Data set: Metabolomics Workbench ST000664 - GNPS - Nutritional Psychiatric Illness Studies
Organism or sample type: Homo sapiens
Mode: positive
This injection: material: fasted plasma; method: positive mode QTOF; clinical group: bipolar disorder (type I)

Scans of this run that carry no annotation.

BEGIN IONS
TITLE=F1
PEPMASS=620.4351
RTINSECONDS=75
89.062 2
133.086 5
133.094 1
165.090 2
175.113 1
177.114 4
209.114 1
233.188 3
265.165 2
277.206 1
321.240 2
415.236 2
491.279 4
502.280 1
523.420 4
558.283 12
558.310 2
560.179 1
560.304 2
560.361 1
603.409 34
620.431 100
END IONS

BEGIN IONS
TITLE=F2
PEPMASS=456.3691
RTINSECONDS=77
59.063 100
60.067 10
195.032 6
231.212 6
239.151 5
249.215 7
251.198 4
263.124 3
267.231 6
279.233 6
293.010 4
385.311 9
396.357 6
397.204 14
402.363 5
403.323 13
410.266 3
421.324 9
439.263 3
439.300 6
439.331 9
456.372 9
END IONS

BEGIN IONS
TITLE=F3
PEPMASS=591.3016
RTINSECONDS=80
59.064 18
89.061 6
104.110 11
133.085 7
166.095 7
177.113 10
195.037 40
248.214 7
291.239 9
292.232 11
336.257 7
397.294 25
427.018 5
447.261 6
448.264 14
531.247 16
531.328 5
532.253 100
533.351 10
573.408 8
574.403 92
589.534 5
END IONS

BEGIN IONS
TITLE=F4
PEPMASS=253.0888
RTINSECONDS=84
59.063 46
88.938 3
114.952 5
116.968 77
134.978 4
152.990 3
195.036 100
253.088 14
END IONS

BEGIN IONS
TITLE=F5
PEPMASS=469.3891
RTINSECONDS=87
107.085 5
149.136 6
201.126 9
275.281 8
291.239 21
297.257 4
307.225 15
309.248 9
309.268 5
313.252 5
349.163 16
349.188 5
367.354 23
379.336 5
397.343 23
405.370 12
409.179 5
415.355 76
433.364 89
451.373 11
452.369 7
469.385 100
END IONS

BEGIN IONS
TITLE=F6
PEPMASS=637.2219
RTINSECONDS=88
59.063 12
104.109 1
267.174 1
337.264 1
437.216 1
494.286 2
533.180 1
539.815 1
577.351 1
577.376 4
619.430 3
620.435 6
620.467 1
637.218 100
END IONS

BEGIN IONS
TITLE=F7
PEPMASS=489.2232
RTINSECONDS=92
105.071 29
119.052 11
195.040 9
209.139 4
249.113 9
277.215 3
293.112 3
295.006 4
303.233 3
321.238 6
343.238 2
368.950 5
369.172 21
369.230 3
387.168 4
418.364 4
418.392 5
429.009 2
429.150 2
471.333 6
472.411 4
489.225 100
END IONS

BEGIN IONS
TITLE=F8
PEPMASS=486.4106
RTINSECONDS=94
121.101 2
153.123 2
159.108 2
261.252 2
291.232 12
309.247 6
327.274 3
335.290 3
349.312 4
349.346 10
367.344 3
367.363 8
387.356 2
391.352 7
391.373 3
397.344 10
405.376 11
415.357 56
433.369 71
441.316 5
451.378 14
469.387 100
END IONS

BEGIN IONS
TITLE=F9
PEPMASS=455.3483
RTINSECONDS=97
59.062 28
125.096 1
232.988 1
314.278 25
397.326 3
455.345 100
END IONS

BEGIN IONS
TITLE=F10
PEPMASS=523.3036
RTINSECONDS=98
59.063 1
125.002 1
184.072 20
185.077 7
195.037 4
196.036 1
505.351 1
523.303 100
END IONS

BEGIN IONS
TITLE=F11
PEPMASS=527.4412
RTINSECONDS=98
59.062 19
89.061 1
104.106 1
133.082 1
184.076 4
327.198 6
327.211 2
328.201 5
510.302 8
527.441 100
END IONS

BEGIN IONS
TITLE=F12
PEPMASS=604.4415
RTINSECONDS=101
89.060 2
104.107 1
133.085 3
147.079 1
165.090 1
177.112 2
184.072 6
209.116 1
261.216 4
305.247 6
349.270 2
393.302 1
447.261 4
460.252 3
519.325 5
528.343 4
546.355 43
569.348 1
587.410 24
604.441 100
END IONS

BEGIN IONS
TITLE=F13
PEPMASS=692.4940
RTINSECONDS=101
104.108 2
133.087 2
184.072 4
221.142 2
305.249 4
349.269 2
480.337 3
482.738 2
496.336 4
497.344 14
498.347 35
518.318 13
528.319 1
529.166 3
534.286 2
535.298 1
589.168 2
632.253 3
632.278 3
675.470 13
675.508 3
692.492 100
END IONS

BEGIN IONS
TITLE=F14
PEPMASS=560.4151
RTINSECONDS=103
57.080 1
89.060 2
121.063 1
133.085 3
165.088 3
177.108 2
209.118 3
261.224 2
282.239 2
305.249 6
315.185 1
318.276 1
349.300 2
403.236 10
403.266 1
437.209 6
501.240 7
525.442 1
540.297 1
543.349 2
543.389 43
560.418 100
END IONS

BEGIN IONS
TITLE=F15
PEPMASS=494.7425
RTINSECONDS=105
59.062 7
184.075 74
217.016 40
229.002 23
257.195 44
300.303 16
459.349 78
463.775 20
473.272 60
476.372 20
477.209 100
477.319 20
END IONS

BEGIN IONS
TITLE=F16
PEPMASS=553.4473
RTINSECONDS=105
59.063 19
184.080 9
217.021 6
239.181 3
299.197 20
356.069 4
359.266 3
359.308 2
415.299 2
432.186 2
433.268 9
493.239 7
493.253 6
496.326 9
500.393 4
511.255 4
518.391 3
535.401 8
536.302 4
536.316 3
536.406 7
553.441 100
END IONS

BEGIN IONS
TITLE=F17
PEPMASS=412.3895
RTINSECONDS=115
59.063 75
100.113 13
111.123 3
149.026 9
150.023 7
151.032 4
173.136 3
217.018 95
218.022 100
232.983 14
272.161 4
293.007 18
352.043 16
352.069 3
352.218 8
352.320 3
377.258 5
377.307 8
395.255 12
395.315 3
395.376 5
412.386 92
END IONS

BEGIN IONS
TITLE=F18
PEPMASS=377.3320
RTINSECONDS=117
59.064 38
98.976 11
124.992 3
167.040 7
195.037 5
196.918 5
221.080 3
256.965 75
274.971 15
319.194 100
319.219 6
337.202 8
342.308 2
359.237 2
END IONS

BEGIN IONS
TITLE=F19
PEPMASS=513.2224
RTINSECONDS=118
116.970 2
146.866 1
146.878 2
148.890 4
184.070 3
186.078 3
195.037 8
232.982 21
233.115 1
250.993 5
261.148 1
319.194 22
327.193 3
337.200 3
337.217 1
411.120 2
432.403 2
460.393 1
461.971 1
478.397 5
495.405 1
513.222 100
END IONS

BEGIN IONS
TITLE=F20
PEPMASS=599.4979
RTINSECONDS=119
59.063 3
319.194 100
337.206 13
599.494 13
END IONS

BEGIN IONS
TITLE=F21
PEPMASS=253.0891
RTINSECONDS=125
59.063 40
88.938 2
114.953 3
116.969 66
134.980 6
195.036 100
253.090 10
END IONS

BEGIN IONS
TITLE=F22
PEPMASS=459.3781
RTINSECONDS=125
59.063 100
133.084 6
195.030 8
319.191 11
398.974 6
401.188 11
401.214 14
401.248 8
402.086 3
436.117 14
442.257 15
END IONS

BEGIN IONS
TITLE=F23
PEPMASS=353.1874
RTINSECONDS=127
55.056 2
81.070 1
83.049 10
95.089 2
123.121 1
146.872 4
147.078 3
147.114 2
148.888 7
159.019 3
165.034 2
190.900 4
211.048 3
215.083 1
232.985 13
250.994 4
293.004 7
293.018 2
293.035 4
336.299 17
336.327 3
353.190 100
END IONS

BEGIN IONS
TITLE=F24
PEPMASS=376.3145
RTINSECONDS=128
69.075 2
256.963 20
259.164 1
267.266 5
316.000 12
341.293 5
341.309 10
359.313 2
376.317 100
END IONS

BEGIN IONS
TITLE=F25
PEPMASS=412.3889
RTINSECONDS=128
59.063 56
83.088 3
100.114 11
134.080 21
217.009 4
217.020 2
218.026 21
232.983 23
250.998 10
265.254 2
293.008 14
293.018 7
352.032 10
352.066 10
412.387 100
END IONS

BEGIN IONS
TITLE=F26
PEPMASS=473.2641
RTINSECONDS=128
59.064 16
195.034 11
279.096 18
327.294 6
399.084 3
473.262 100
END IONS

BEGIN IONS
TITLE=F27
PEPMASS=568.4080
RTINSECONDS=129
59.063 3
104.108 3
184.073 19
374.300 2
492.339 7
510.354 100
533.456 3
568.406 12
END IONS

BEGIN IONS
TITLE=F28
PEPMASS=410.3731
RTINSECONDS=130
59.063 45
71.088 2
113.137 1
115.077 1
149.022 22
167.033 3
169.180 2
261.146 3
279.165 1
352.322 1
375.247 1
393.233 9
393.307 3
410.376 100
END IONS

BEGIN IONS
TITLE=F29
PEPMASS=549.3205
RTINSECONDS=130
119.086 29
120.089 11
133.065 5
134.068 2
263.128 7
264.131 5
307.117 2
308.120 2
397.200 3
398.204 8
412.183 4
532.277 100
END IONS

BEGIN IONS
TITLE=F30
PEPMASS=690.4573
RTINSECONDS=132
203.012 6
221.116 6
259.168 92
285.127 12
395.238 9
423.194 5
496.339 14
527.202 30
543.281 14
543.305 29
548.295 10
561.294 7
561.316 9
570.294 11
599.347 30
599.375 9
617.370 26
630.310 86
655.401 8
655.428 11
673.437 9
690.459 100
END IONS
